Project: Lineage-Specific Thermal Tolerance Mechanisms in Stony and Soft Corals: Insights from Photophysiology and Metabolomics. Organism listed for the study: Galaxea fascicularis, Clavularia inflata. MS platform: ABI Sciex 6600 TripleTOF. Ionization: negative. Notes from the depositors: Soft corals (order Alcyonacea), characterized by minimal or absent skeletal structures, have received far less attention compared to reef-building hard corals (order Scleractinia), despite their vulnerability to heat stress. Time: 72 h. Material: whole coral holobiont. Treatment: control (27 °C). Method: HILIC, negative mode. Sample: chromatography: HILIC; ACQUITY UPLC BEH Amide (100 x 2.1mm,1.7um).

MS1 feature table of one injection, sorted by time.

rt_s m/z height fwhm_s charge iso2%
49 165.066 3.5e4 5 - -
49 296.077 3.5e4 5 - -
49 153.030 3.3e4 4 - -
49 228.085 2.5e4 4 - -
49 759.505 2.4e4 3 - -
49 764.536 2.1e4 2 - -
49 390.028 1.6e4 4 - -
49 447.037 1.5e4 5 - -
49 507.076 1.4e4 4 - -
49 310.102 1.4e4 4 - -
49 269.247 1.3e4 2 - -
49 444.038 1.1e4 4 - -
49 122.024 9.0e3 8 - -
49 339.142 8.5e3 3 - -
49 330.107 8.3e3 7 - -
49 500.065 8.2e3 8 - -
49 442.259 5.6e3 6 - -
49 394.224 4.8e3 3 - -
50 406.260 3.5e4 4 1 -
50 464.164 2.0e4 4 1 -
50 485.052 1.8e4 8 - -
50 449.035 1.2e4 6 - -
50 365.106 1.2e4 4 - -
50 418.260 1.1e4 4 - -
50 462.295 8.9e3 3 - -
50 546.088 8.8e3 5 - -
50 159.056 8.6e3 4 - -
50 483.049 8.4e3 4 - -
50 431.006 8.3e3 7 - -
50 475.034 8.0e3 5 - -
50 185.011 6.5e3 12 - -
50 488.059 6.4e3 3 - -
50 257.057 6.4e3 16 - -
50 235.127 4.3e3 4 - -
50 479.046 3.8e4 13 - -
50 332.037 2.3e4 5 - -
50 515.127 2.0e4 6 1 -
50 565.202 1.5e4 4 - -
50 537.008 1.4e4 4 - -
50 539.007 1.3e4 4 - -
50 649.225 1.3e4 4 - -
50 446.035 1.2e4 5 - -
50 595.053 1.0e4 5 - -
50 661.232 9.6e3 7 - -
50 433.006 9.5e3 6 - -
50 544.088 7.1e3 4 - -
50 258.057 5.2e3 6 - -
50 522.175 4.3e3 6 - -
51 823.391 4.4e4 2 - -
51 291.134 4.3e4 3 - -
51 809.461 3.6e4 3 - -
51 655.441 3.4e4 3 1 -
51 574.211 2.5e4 3 - -
51 511.289 2.5e4 2 - -
51 590.205 2.1e4 5 - -
51 206.989 2.0e4 5 - -
51 804.440 1.9e4 2 - -
51 312.082 1.8e4 3 - -
51 260.051 1.4e4 3 - -
51 547.226 1.3e4 7 1 -
51 834.473 1.3e4 3 - -
51 651.218 1.1e4 5 - -
51 278.110 1.1e4 5 - -
51 653.223 9.1e3 3 - -
51 612.097 8.3e3 3 - -
51 184.024 8.3e3 6 - -
51 347.093 6.6e3 12 - -
51 214.033 4.8e3 4 - -
51 488.130 4.3e3 9 - -
51 112.004 4.3e3 4 - -
51 390.094 3.8e3 4 - -
51 426.124 3.8e3 6 - -
52 341.211 3.3e4 3 1 -
52 808.459 2.9e4 3 - -
52 536.185 2.7e4 10 1 -
52 366.193 2.6e4 6 - -
52 273.185 2.3e4 3 - -
52 627.410 2.0e4 4 - -
52 344.087 1.9e4 14 - -
52 197.057 1.5e4 4 - -
52 624.073 1.3e4 4 - -
52 264.095 1.2e4 8 - -
52 457.081 1.0e4 5 - -
52 618.108 8.7e3 6 - -
52 232.045 8.6e3 7 - -
52 447.147 8.3e3 5 - -
52 338.006 8.2e3 5 - -
52 336.006 7.3e3 5 - -
52 124.004 6.5e3 4 - -
52 542.137 6.4e3 3 - -
52 774.281 6.3e3 4 - -
52 622.061 6.1e3 4 - -
52 703.193 5.8e3 13 - -
52 338.055 5.0e3 7 - -
52 392.245 4.0e3 4 - -
52 456.072 1.9e4 6 - -
52 458.074 1.9e4 6 1 -
52 905.597 1.8e4 3 1 -
52 380.033 1.8e4 3 - -
52 382.032 1.6e4 3 - -
52 390.153 1.4e4 17 - -
52 243.764 1.0e4 8 - -
52 397.126 1.0e4 7 - -
52 616.111 9.7e3 5 - -
52 610.099 9.4e3 10 - -
52 480.045 8.8e3 11 - -
52 319.082 8.4e3 21 - -
52 478.051 8.3e3 12 - -
52 403.260 8.0e3 3 - -
52 578.076 6.4e3 8 - -
52 376.214 5.9e3 6 - -
52 258.095 5.8e3 5 - -
52 903.581 5.6e3 3 - -
52 130.015 5.3e3 8 - -
53 877.562 2.6e4 3 1 -
53 442.043 1.6e4 3 - -
53 440.043 1.6e4 3 - -
53 286.091 1.4e4 6 - -
53 438.149 1.4e4 4 - -
53 778.537 1.2e4 3 - -
53 293.174 1.0e4 3 - -
53 871.575 7.5e3 3 - -
53 474.129 5.2e3 4 - -
53 184.822 4.8e3 9 - -
53 845.542 3.9e3 4 - -
53 160.842 3.9e3 9 - -
53 245.763 3.7e3 3 - -
53 81.365 3.7e3 8 - -
53 375.604 3.0e3 4 - -
54 846.496 3.1e4 11 - -
54 495.212 3.1e4 3 - -
54 339.119 2.8e4 6 1 -
54 493.214 2.6e4 3 - -
54 397.294 2.5e4 4 1 -
54 487.051 1.9e4 7 - -
54 186.040 1.2e4 21 - -
54 381.261 9.6e3 5 - -
54 504.058 8.8e3 4 - -
54 580.075 7.9e3 9 - -
54 411.977 6.3e3 3 - -
54 419.042 5.4e3 6 - -
54 444.044 5.2e3 8 - -
54 240.750 4.3e3 8 - -
54 241.767 3.3e3 6 - -
54 401.120 2.3e4 3 - -
54 463.032 1.6e4 6 - -
54 465.033 1.6e4 6 - -
54 265.966 1.4e4 6 - -
54 182.824 1.0e4 10 - -
54 670.379 9.6e3 4 - -
54 375.227 8.2e3 3 - -
54 844.485 6.8e3 8 - -
54 875.536 6.6e3 12 - -
54 283.995 6.4e3 9 - -
54 1015.476 6.0e3 7 - -
54 481.046 5.6e3 3 - -
54 78.675 4.6e3 10 - -
54 238.752 3.9e3 6 - -
54 509.057 3.4e3 4 - -
54 79.361 3.2e3 6 - -
55 547.348 2.4e4 4 - -
55 399.011 2.3e4 5 - -
55 397.013 2.1e4 6 - -
55 271.046 1.7e4 5 - -
55 507.052 6.8e3 5 - -
55 367.274 6.4e3 3 - -
55 281.998 5.3e3 3 - -
55 80.666 4.3e3 11 - -
56 237.971 4.1e4 6 - -
56 239.969 3.9e4 6 - -
56 493.160 8.3e3 4 - -
56 244.080 7.9e3 23 - -
56 345.089 5.9e3 3 - -
56 658.180 5.9e3 4 - -
56 585.139 5.7e3 3 - -
56 378.232 5.5e3 5 - -
56 408.805 4.7e3 6 - -
56 542.127 3.8e3 4 - -
56 180.841 2.3e4 11 - -
56 178.843 1.9e4 12 - -
56 411.235 1.1e4 3 - -
56 348.184 7.6e3 7 - -
56 595.123 6.8e3 9 - -
56 656.171 6.6e3 4 - -
56 619.224 6.4e3 6 - -
56 569.145 6.3e3 8 - -
56 937.514 4.5e3 3 - -
56 131.034 4.4e3 4 - -
56 1035.464 4.0e3 8 - -
56 474.031 3.7e3 4 - -
56 642.351 3.6e3 3 - -
56 271.205 3.0e3 5 - -
57 649.232 4.3e4 6 1 -
57 393.131 3.8e4 4 - -
57 848.498 3.0e4 10 1 24
57 419.254 2.6e4 5 1 -
57 847.498 1.3e4 8 - -
57 1040.478 1.1e4 9 1 -
57 447.119 7.4e3 8 - -
57 1012.467 7.3e3 10 - -
57 379.012 6.6e3 3 - -
57 265.181 6.5e3 3 - -
57 474.210 6.2e3 10 - -
57 328.929 6.0e3 8 - -
57 381.011 5.6e3 4 - -
57 571.144 5.1e3 6 - -
57 834.455 4.8e3 6 - -
57 517.147 3.4e3 13 - -
57 824.511 3.3e3 6 - -
57 505.051 3.3e3 5 - -
57 822.487 3.2e3 4 - -
57 880.510 2.9e3 4 - -
57 411.138 4.3e4 21 1 -
57 519.316 2.0e4 6 - -
57 529.163 1.7e4 6 - -
57 297.169 1.4e4 4 - -
57 158.045 1.2e4 4 - -
57 394.127 1.1e4 4 - -
57 418.184 9.7e3 10 - -
57 213.051 8.3e3 12 - -
57 445.177 7.8e3 7 - -
57 295.226 6.2e3 7 - -
57 845.491 6.1e3 4 - -
57 657.171 5.5e3 6 - -
57 299.257 5.5e3 3 - -
57 431.135 4.7e3 6 - -
57 383.106 4.0e3 12 - -
57 446.040 3.7e3 4 - -
57 416.043 3.1e3 4 - -
58 343.226 3.2e4 4 1 -
58 597.067 2.4e4 5 1 95
58 1037.476 1.9e4 12 1 -
58 336.118 1.5e4 6 - -
58 293.209 6.8e3 7 - -
58 886.484 4.7e3 8 - -
58 885.474 4.6e3 10 - -
58 573.241 4.1e3 6 - -
58 433.135 3.6e3 6 - -
59 391.223 4.6e4 8 1 -
59 291.195 2.9e4 4 - -
59 685.200 2.6e4 4 1 106
59 361.236 2.4e4 8 1 -
59 1039.478 2.3e4 10 - -
59 1013.464 1.6e4 13 1 -
59 874.526 1.4e4 10 - -
59 312.001 1.4e4 15 - -
59 410.220 1.1e4 8 - -
59 330.928 6.6e3 7 - -
59 571.238 6.2e3 6 - -
59 701.194 5.4e3 13 - -
59 533.132 5.1e3 3 - -
59 279.084 5.1e3 6 - -
59 836.469 4.5e3 9 - -
59 585.211 4.1e3 3 - -
59 838.484 4.0e3 7 - -
59 231.079 3.8e3 4 - -
59 879.554 3.3e3 3 - -
59 416.138 3.3e3 5 - -
59 439.142 2.9e3 4 - -
59 593.213 3.7e4 10 1 15
59 757.504 3.1e4 25 - -
59 365.015 2.8e4 4 1 -
59 363.017 2.8e4 5 - -
59 589.197 2.7e4 10 - -
59 1011.460 1.4e4 12 - -
59 543.115 1.2e4 10 - -
59 892.568 1.2e4 13 1 -
59 368.015 7.0e3 8 - -
59 181.049 4.8e3 19 - -
59 345.083 4.5e3 5 - -
59 474.136 4.1e3 6 - -
59 475.148 3.9e3 3 - -
59 569.226 3.6e3 4 - -
60 541.115 1.3e4 10 - -
60 479.196 1.1e4 4 - -
60 155.071 1.0e4 6 - -
60 485.089 1.0e4 3 - -
60 417.142 9.8e3 6 - -
60 569.294 9.2e3 6 - -
60 509.272 9.2e3 8 - -
60 628.149 8.0e3 6 - -
60 257.226 7.7e3 4 - -
60 399.987 4.3e3 3 - -
60 397.990 4.0e3 3 - -
61 236.092 1.6e4 6 - -
61 876.536 1.6e4 13 - -
61 571.307 1.6e4 6 1 -
61 463.130 1.5e4 5 - -
61 511.287 1.4e4 6 1 -
61 481.196 1.4e4 3 - -
61 487.096 1.3e4 4 - -
61 465.129 1.3e4 5 1 -
61 415.145 9.6e3 10 - -
61 569.290 8.5e3 6 - -
61 878.547 7.9e3 6 - -
61 282.132 6.7e3 4 - -
61 383.277 4.6e3 9 - -
61 547.253 4.1e3 3 - -
61 530.111 3.7e3 4 - -
61 590.098 3.1e3 5 - -
61 628.305 2.9e3 5 - -
61 890.564 1.7e4 9 1 -
61 299.199 1.6e4 5 - -
61 758.506 1.3e4 25 1 -
61 515.138 1.3e4 4 - -
61 864.533 9.6e3 14 - -
61 275.071 8.7e3 19 - -
61 519.169 8.2e3 17 - -
61 630.143 6.5e3 8 - -
61 399.272 6.3e3 3 - -
61 228.123 5.6e3 21 - -
61 753.193 4.8e3 3 - -
61 175.006 4.7e3 5 - -
61 184.133 4.3e3 17 - -
61 630.318 4.2e3 3 - -
61 567.201 3.6e3 5 - -
61 888.552 3.5e3 5 - -
61 143.107 3.0e3 13 - -
62 276.081 1.9e4 3 - -
62 393.225 1.6e4 5 - -
62 826.591 1.1e4 14 1 30
62 408.239 7.4e3 11 - -
62 318.065 7.2e3 5 - -
62 862.537 7.0e3 12 1 -
62 226.307 5.1e3 10 - -
62 151.025 4.4e3 3 - -
62 529.211 3.4e3 7 - -
62 593.354 3.2e3 5 - -
62 218.045 2.8e3 3 - -
62 716.509 2.7e3 5 - -
63 125.060 2.8e4 14 - -
63 436.092 1.2e4 6 - -
63 241.072 1.0e4 5 - -
63 485.225 5.7e3 14 - -
63 272.103 4.6e3 8 - -
63 125.928 3.7e3 46 - -
63 76.970 3.4e3 11 - -
63 324.038 3.0e3 4 - -
63 865.509 2.2e4 11 1 20
63 358.113 1.9e4 20 - -
63 635.216 1.4e4 26 - -
63 884.593 1.3e4 6 1 -
63 337.102 1.1e4 12 - -
63 129.055 8.4e3 14 - -
63 900.634 7.3e3 7 - -
63 928.666 6.3e3 7 1 -
63 810.639 6.1e3 7 - -
63 265.106 5.8e3 5 - -
63 914.646 5.7e3 9 - -
63 854.622 5.2e3 10 - -
63 796.624 4.0e3 4 - -
63 790.543 3.9e3 9 - -
63 725.283 3.9e3 4 - -
63 527.250 3.5e3 21 - -
63 860.601 3.5e3 7 - -
63 446.200 3.5e3 4 - -
63 199.060 3.4e3 7 - -
63 219.101 3.4e3 10 - -
63 995.531 3.3e3 3 - -
63 357.204 3.1e3 12 - -
63 275.040 3.0e3 3 - -
63 668.213 2.6e3 3 - -
63 955.535 2.6e3 7 - -
64 884.598 1.5e4 30 1 -
64 912.629 1.0e4 30 1 -
64 362.101 7.5e3 7 - -
64 782.608 6.5e3 6 - -
64 372.099 6.1e3 14 - -
64 293.175 6.0e3 14 - -
64 125.024 6.0e3 11 - -
64 832.574 6.0e3 7 - -
64 837.478 4.5e3 11 - -
64 501.132 3.8e3 5 - -
64 846.609 3.8e3 4 - -
64 727.281 3.6e3 5 - -
64 259.011 3.3e3 7 - -
64 269.211 3.2e3 6 - -
64 487.130 3.1e3 8 - -
64 506.272 2.9e3 8 - -
65 99.925 9.1e3 62 - -
65 271.226 8.1e3 9 - -
65 134.024 6.0e3 11 - -
65 370.103 5.2e3 15 - -
65 537.188 4.1e3 16 - -
65 596.439 3.6e3 11 - -
65 254.066 2.3e3 5 - -
65 299.087 1.2e4 20 - -
65 530.170 1.0e4 35 1 -
65 277.108 9.8e3 6 - -
65 97.029 7.6e3 46 - -
65 191.032 6.0e3 10 - -
65 272.101 5.7e3 14 - -
65 841.503 4.7e3 15 - -
65 176.033 4.6e3 14 - -
65 413.149 3.9e3 7 - -
65 477.280 3.2e3 6 - -
65 172.060 3.2e3 22 - -
65 183.002 2.8e3 7 - -
65 874.572 2.6e3 3 - -
66 343.095 4.4e3 7 - -
